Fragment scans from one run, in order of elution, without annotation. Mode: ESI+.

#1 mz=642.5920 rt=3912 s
high (> 40 %):
264.264
mid (10–40 %):
292.295
low (≤ 10 %):
95.084 104.111 226.185 235.760 291.031 377.451 417.197 423.231

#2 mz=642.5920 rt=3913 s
high (> 40 %):
264.216 292.204
mid (10–40 %):
396.386 607.636 624.615 625.526
low (≤ 10 %):
297.200 298.315 341.353 369.318

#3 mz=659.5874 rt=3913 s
high (> 40 %):
315.264
mid (10–40 %):
95.084 121.099 203.176 217.192 297.254 333.274 389.299 659.584
low (≤ 10 %):
109.100 119.084 123.115 133.099 135.115 147.115 175.145 189.161 205.192 231.208 287.269 391.316 567.542

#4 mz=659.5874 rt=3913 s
high (> 40 %):
315.297 391.293 641.567
mid (10–40 %):
297.198 321.300 389.267
low (≤ 10 %):
203.107 217.163 265.300 333.308 371.306 567.568 585.576

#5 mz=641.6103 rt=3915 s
high (> 40 %):
195.005 255.299 291.254 297.285 372.273 500.588 624.389 625.713
mid (10–40 %):
133.118 253.188 273.120 292.291 299.303 315.323 353.354 358.046 371.268 388.388 439.289 449.452 583.084 623.700

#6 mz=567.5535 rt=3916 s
high (> 40 %):
95.084 567.554
mid (10–40 %):
96.088 97.100 98.103 99.115 109.100 110.103 111.116 113.131 123.115 124.119 239.233 240.237 257.244 297.275 298.278
low (≤ 10 %):
100.119 127.145 137.131 258.246 299.280

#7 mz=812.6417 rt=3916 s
high (> 40 %):
184.070 339.284
mid (10–40 %):
207.995 421.362 423.376 449.393 474.363
low (≤ 10 %):
95.084 97.100 109.100 121.099 367.316 376.389 390.272

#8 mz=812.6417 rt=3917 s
high (> 40 %):
474.406 631.856 635.033 753.720 756.491 795.068
mid (10–40 %):
184.065 187.025 195.011 207.877 429.311 482.286 489.351 527.667 528.341 543.300 568.534 616.501 632.696 671.641 754.570 794.146

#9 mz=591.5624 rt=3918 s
high (> 40 %):
97.100 111.115
mid (10–40 %):
95.084 109.100 123.115 125.131 591.562
low (≤ 10 %):
121.099 135.115 137.130 149.130 239.232 293.279 297.274

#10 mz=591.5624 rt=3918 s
high (> 40 %):
335.316 591.555
mid (10–40 %):
263.281 281.276 309.246 351.383
low (≤ 10 %):
135.180 149.025 155.129 163.174 169.138 177.115 183.153 191.202 219.215 239.279 247.298 265.257 289.336 293.265 297.302 323.315

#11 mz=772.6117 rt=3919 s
high (> 40 %):
183.971
mid (10–40 %):
532.442 715.802 754.828 763.645
low (≤ 10 %):
462.512 494.774 504.480 508.358 563.427 589.661 713.534 744.853 768.415

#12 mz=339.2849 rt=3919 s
high (> 40 %):
339.284
mid (10–40 %):
95.084 97.100 109.100 121.099 135.115
low (≤ 10 %):
93.069 97.064 107.084 111.079 111.115 123.115 125.094 137.131 139.110 149.130 151.146 153.125 163.146 165.161 247.238 265.249

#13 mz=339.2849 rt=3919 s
high (> 40 %):
265.253 339.290
mid (10–40 %):
81.084 121.108 135.130 149.166 248.258
low (≤ 10 %):
93.070 123.160 139.056 151.186

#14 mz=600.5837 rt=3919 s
high (> 40 %):
95.084 109.100 250.249
mid (10–40 %):
91.053 93.069 96.087 97.100 105.069 107.084 121.100 123.115 133.099 135.115 137.130 147.114 149.130
low (≤ 10 %):
119.084 122.103 134.102 136.117 161.130 163.145

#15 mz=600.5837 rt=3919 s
high (> 40 %):
265.322 319.248
mid (10–40 %):
133.006 135.093 150.964 163.135 177.114 189.142 245.138 249.264 250.266 263.220 320.326 321.370 323.356 359.361 381.341 422.053 508.278 527.648 583.586
low (≤ 10 %):
403.342

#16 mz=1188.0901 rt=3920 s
high (> 40 %):
629.676 750.703 856.367 1129.891 1131.881 1153.582 1169.457 1170.343
mid (10–40 %):
720.461 735.518 780.970 812.756 926.388 931.804 987.985 1001.671 1029.415 1056.604 1088.196 1116.098 1146.152 1160.080

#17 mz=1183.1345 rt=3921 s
high (> 40 %):
1165.093
mid (10–40 %):
430.283 488.082 583.519 586.550 831.134 862.805 871.058 902.193 926.669 952.820 985.718 1000.651 1006.574 1024.976 1054.251 1081.087 1123.221 1123.989 1129.693 1140.661 1155.161

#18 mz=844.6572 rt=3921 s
high (> 40 %):
184.043 548.525 588.592 826.818
mid (10–40 %):
506.586 520.853 587.544 590.751 591.611 593.392 659.655 720.693 762.742 788.623
low (≤ 10 %):
496.337 559.439 571.641 676.289 682.703 744.704 816.543 824.636

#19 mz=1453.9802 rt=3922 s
high (> 40 %):
602.672 850.678 877.531 878.581 1394.398 1436.369
mid (10–40 %):
621.526 804.111 849.481 851.567 852.579 866.645 870.663 876.684 880.288 888.761 1020.823 1128.001 1191.077 1389.916 1393.603 1419.151

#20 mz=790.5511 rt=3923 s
high (> 40 %):
184.071
mid (10–40 %):
185.074 224.976 463.202 464.206
low (≤ 10 %):
124.998 186.075 461.186 462.191

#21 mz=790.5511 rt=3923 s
high (> 40 %):
184.057 463.293 464.213
mid (10–40 %):
461.280 462.242 518.399 620.934 644.696 664.554 772.616
low (≤ 10 %):
185.097 307.280 506.539 546.195 666.644 730.665 747.148 755.261 773.741

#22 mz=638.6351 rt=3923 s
high (> 40 %):
284.291 620.625
mid (10–40 %):
266.280 354.368
low (≤ 10 %):
302.301 602.614

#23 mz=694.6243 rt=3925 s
high (> 40 %):
395.380 659.781 676.631 677.705
mid (10–40 %):
184.029 309.331 311.347 313.311 339.318 421.400 423.477 659.140
low (≤ 10 %):
184.975 186.109 310.362 328.328 384.446 393.215 635.346 686.302

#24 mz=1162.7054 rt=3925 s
high (> 40 %):
326.187 385.247 548.308 587.367 615.599 625.625 679.484 799.897 815.385 912.369 1088.197 1101.846 1103.906 1122.437 1145.900
mid (10–40 %):
249.229 594.911 641.540 713.728 770.465 879.835 1134.873

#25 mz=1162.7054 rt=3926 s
high (> 40 %):
1145.133
mid (10–40 %):
390.009 498.354 533.195 560.188 584.408 604.555 614.700 633.276 713.567 906.514 1083.497 1118.130 1119.001 1121.154 1127.081 1132.900
low (≤ 10 %):
770.982 894.713 940.899 1039.770 1122.320

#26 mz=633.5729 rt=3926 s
high (> 40 %):
95.084 264.265 265.268 633.569
mid (10–40 %):
97.100 109.100 111.115 121.100 123.115 135.115 252.265 282.275 283.278
low (≤ 10 %):
93.069 107.084 137.131 149.130 253.268 293.280 615.619

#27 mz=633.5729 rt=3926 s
high (> 40 %):
615.659
mid (10–40 %):
264.251 265.238 603.673
low (≤ 10 %):
293.263 321.344 349.372 369.434 559.713

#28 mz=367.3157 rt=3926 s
high (> 40 %):
95.084 97.100 109.100 367.315
mid (10–40 %):
93.069 107.084 111.115 121.099 123.115 135.115 149.130
low (≤ 10 %):
97.063 111.079 125.094 137.130 139.110 153.125 163.146 177.161 191.177 275.269 293.279

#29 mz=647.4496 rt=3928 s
high (> 40 %):
441.320
mid (10–40 %):
385.258 591.453
low (≤ 10 %):
347.185

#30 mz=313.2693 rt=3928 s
high (> 40 %):
313.269
mid (10–40 %):
95.084 257.244
low (≤ 10 %):
97.100 103.074 109.100 111.115 123.115 137.130 151.146 165.160 173.151 221.224 239.233

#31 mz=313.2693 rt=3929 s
high (> 40 %):
239.231 257.181
mid (10–40 %):
81.076 95.062 109.061 137.100 221.178
low (≤ 10 %):
69.037 97.122 125.148 151.124 165.176

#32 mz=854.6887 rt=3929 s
high (> 40 %):
184.026
mid (10–40 %):
185.115 713.780
low (≤ 10 %):
597.795 614.521 647.656 794.663 795.695 811.767

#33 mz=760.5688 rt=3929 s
high (> 40 %):
184.019

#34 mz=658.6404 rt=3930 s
high (> 40 %):
264.265 292.296
mid (10–40 %):
252.265 282.275 310.306
low (≤ 10 %):
280.296

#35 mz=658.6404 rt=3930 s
high (> 40 %):
640.660
mid (10–40 %):
264.231 292.289 628.700

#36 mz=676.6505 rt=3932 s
high (> 40 %):
658.746
mid (10–40 %):
266.178 659.423
low (≤ 10 %):
280.298 282.243 308.175 321.296 350.231 364.143 391.073 400.938 420.393 426.473 531.482 540.859 579.637 588.954 590.521 604.835 646.647 657.841 667.135

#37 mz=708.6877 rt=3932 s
high (> 40 %):
411.444 439.481 663.480 690.708 691.601
mid (10–40 %):
184.105 263.065 409.460 437.508 451.513 465.463 467.556 547.610 565.693 566.642 581.485 582.433 603.476 650.600 653.426 664.727 693.560

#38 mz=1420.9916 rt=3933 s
high (> 40 %):
576.430 817.486 818.447 824.651 826.572 843.539 845.628 846.458 847.645 853.527 872.387 873.567 899.626 1138.277 1327.260 1335.790 1360.251 1360.867 1364.329 1402.432 1403.309 1405.111

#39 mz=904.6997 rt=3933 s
high (> 40 %):
184.088 709.464 710.420 845.789 885.995
mid (10–40 %):
464.334 483.366 490.562 595.557 619.755 620.710 637.493 711.653 781.258 818.955 832.621 842.680 844.602 868.853 872.375 887.781 895.377

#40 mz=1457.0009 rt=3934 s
high (> 40 %):
1268.903 1371.454 1425.445 1438.906 1439.866
mid (10–40 %):
728.827 750.774 768.787 771.427 808.594 822.482 838.315 841.635 850.396 855.639 1006.342 1124.797 1128.546 1191.588 1391.239 1399.535 1421.175

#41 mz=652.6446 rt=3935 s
high (> 40 %):
634.639
mid (10–40 %):
266.281 284.291 368.383
low (≤ 10 %):
302.300 616.624

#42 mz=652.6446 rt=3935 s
high (> 40 %):
634.664
mid (10–40 %):
635.515
low (≤ 10 %):
444.334 445.312

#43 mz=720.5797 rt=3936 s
high (> 40 %):
184.002
mid (10–40 %):
593.354 594.462
low (≤ 10 %):
579.439

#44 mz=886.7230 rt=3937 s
high (> 40 %):
184.130 606.132 629.620 826.028 826.663 827.715 829.359 843.638 859.806 867.861 868.699
mid (10–40 %):
489.243 492.384 504.466 521.609 584.713 745.642 814.728 823.998 850.651 854.742 866.142

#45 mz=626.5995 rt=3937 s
high (> 40 %):
135.141 340.276 345.160 568.281
mid (10–40 %):
545.583 556.466 601.638

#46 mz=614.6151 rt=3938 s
high (> 40 %):
264.204
low (≤ 10 %):
368.351

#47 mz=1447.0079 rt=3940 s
high (> 40 %):
845.595 853.423 854.472 871.383 872.503
mid (10–40 %):
574.654 575.612 576.796 800.538 826.366 827.507 843.425 846.467 848.574 873.375 874.599 880.517 881.562 898.540 1060.899 1428.028 1429.203

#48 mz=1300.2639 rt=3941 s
high (> 40 %):
504.396 642.904 682.268 775.601 1021.637 1129.136 1145.064 1169.754 1178.773 1240.667 1241.434 1265.650 1266.783 1282.996 1284.364
mid (10–40 %):
398.113 641.651 802.810 920.564 1133.153 1183.678 1253.830

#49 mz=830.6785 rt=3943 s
high (> 40 %):
183.973
mid (10–40 %):
185.006 689.762
low (≤ 10 %):
185.985 812.774

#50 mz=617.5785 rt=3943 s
high (> 40 %):
95.084 97.100 109.100 111.115 265.268
mid (10–40 %):
107.084 121.099 123.115 125.131 135.115 264.265 266.271 301.285 319.295
low (≤ 10 %):
93.068 99.115 137.130 149.130 161.130 268.296 314.895 377.338

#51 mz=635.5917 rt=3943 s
high (> 40 %):
264.264 265.268 266.271
mid (10–40 %):
253.269 268.296 269.299 283.278 284.280 617.633
low (≤ 10 %):
95.084 97.100 252.264 254.271 267.274 282.274

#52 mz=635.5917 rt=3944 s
high (> 40 %):
617.662
mid (10–40 %):
265.334
low (≤ 10 %):
264.300 393.417 605.772 615.690

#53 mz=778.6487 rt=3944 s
high (> 40 %):
183.987
mid (10–40 %):
185.019 654.673
low (≤ 10 %):
186.039 760.730

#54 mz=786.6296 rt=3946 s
high (> 40 %):
184.009 392.340 768.739
mid (10–40 %):
364.364 395.408 448.478
low (≤ 10 %):
423.417 474.448 476.407

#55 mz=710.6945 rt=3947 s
high (> 40 %):
692.624
mid (10–40 %):
424.442 425.194 439.384 454.493 465.506 586.664 650.551 652.584 693.564 698.569
low (≤ 10 %):
277.259 436.296 437.406 440.358 441.356 453.431 480.378 549.555 655.376 675.480 695.675

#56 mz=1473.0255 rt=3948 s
high (> 40 %):
853.504 871.488 879.557 880.599 897.524 898.548
mid (10–40 %):
575.605 599.574 601.573 851.570 854.569 869.539 870.626 872.491 873.579 875.485 881.620 899.656 1455.324
low (≤ 10 %):
874.458 882.715 1218.663

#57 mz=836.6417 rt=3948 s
high (> 40 %):
184.070 361.268
mid (10–40 %):
95.084 119.084 121.100 146.980 164.006 203.176 378.404 476.380 653.601 793.595
low (≤ 10 %):
91.053 93.069 105.069 107.084 129.053 131.083 133.099 135.115 269.221 777.574

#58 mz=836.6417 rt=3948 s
high (> 40 %):
476.417
mid (10–40 %):
361.271 656.789 777.637 793.769 818.699
low (≤ 10 %):
448.536 474.511

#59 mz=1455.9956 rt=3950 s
high (> 40 %):
601.467 602.536 604.734 852.655 853.613 862.544 877.548 878.756 880.202 881.722 1119.835 1174.398 1197.554 1295.983 1414.400 1437.464 1438.254
mid (10–40 %):
576.630 615.400 769.507 1218.666 1412.589

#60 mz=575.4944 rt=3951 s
high (> 40 %):
95.084 97.100 109.100 121.100 135.115 575.495
mid (10–40 %):
93.069 107.084 111.115 123.115 137.131 149.130 163.146 219.207 237.218 247.239 265.249
low (≤ 10 %):
111.079 151.146 153.125 165.162 177.161

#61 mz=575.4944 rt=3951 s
high (> 40 %):
237.198 265.300
mid (10–40 %):
135.073 163.086 293.314 321.278 323.254 339.331 501.557
low (≤ 10 %):
121.016 137.066 165.200 177.096 238.216 247.305 266.268 557.361

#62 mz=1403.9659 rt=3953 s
high (> 40 %):
710.716 743.539 1335.238 1351.296 1355.140 1368.594 1387.751
mid (10–40 %):
667.406 817.603 848.246 913.122 1183.781 1345.236 1385.560 1386.331

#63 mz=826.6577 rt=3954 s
high (> 40 %):
184.042
mid (10–40 %):
767.660
low (≤ 10 %):
601.687

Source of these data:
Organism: Homo sapiens
Acquired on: LTQ Orbitrap Velos
Study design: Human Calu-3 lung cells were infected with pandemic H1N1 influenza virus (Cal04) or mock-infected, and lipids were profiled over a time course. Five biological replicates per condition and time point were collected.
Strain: Calu-3
Extract: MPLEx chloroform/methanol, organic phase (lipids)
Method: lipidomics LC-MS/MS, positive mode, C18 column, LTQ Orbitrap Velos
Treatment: pandemic H1N1 influenza virus (Cal04)
Material: cultured lung cells, lipid extract
Time: 36 h
Title: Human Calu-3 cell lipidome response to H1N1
